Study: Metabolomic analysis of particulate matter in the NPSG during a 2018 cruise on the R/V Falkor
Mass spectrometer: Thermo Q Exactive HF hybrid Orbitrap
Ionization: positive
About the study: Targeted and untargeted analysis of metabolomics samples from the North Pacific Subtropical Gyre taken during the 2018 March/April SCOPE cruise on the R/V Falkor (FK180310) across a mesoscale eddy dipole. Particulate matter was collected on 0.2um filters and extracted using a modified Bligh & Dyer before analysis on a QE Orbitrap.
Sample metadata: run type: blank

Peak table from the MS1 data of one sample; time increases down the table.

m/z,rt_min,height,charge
143.154,11.27,3.6e4,-
76.040,11.27,3.5e4,-
261.133,11.27,3.4e4,-
310.988,11.27,3.4e4,-
184.181,11.27,3.1e4,-
106.050,11.29,1.6e5,-
199.006,11.29,1.4e5,-
138.028,11.29,8.6e4,-
276.144,11.29,7.9e4,-
172.133,11.29,3.7e4,-
224.128,11.29,3.6e4,-
210.112,11.29,3.6e4,-
306.154,11.29,3.3e4,-
216.123,11.29,3.3e4,-
228.069,11.29,3.1e4,-
649.882,11.30,4.0e4,-
394.007,11.30,3.5e4,-
647.883,11.32,4.5e4,-
320.170,11.32,4.3e4,-
186.160,11.33,5.7e4,-
116.118,11.33,5.6e4,-
98.097,11.33,4.4e4,-
149.082,11.33,4.1e4,-
269.175,11.33,3.8e4,-
218.102,11.33,3.7e4,-
85.077,11.35,3.8e4,-
60.058,11.36,4.2e4,-
126.091,11.36,3.2e4,-
201.039,11.38,1.9e5,-
188.128,11.38,9.5e4,-
279.159,11.38,4.0e4,-
199.180,11.38,3.8e4,-
244.191,11.38,3.7e4,-
153.127,11.38,3.7e4,-
397.972,11.39,9.0e4,-
285.170,11.39,5.7e4,-
247.167,11.39,4.5e4,-
456.959,11.39,3.9e4,-
712.878,11.39,3.4e4,-
219.174,11.41,4.2e4,-
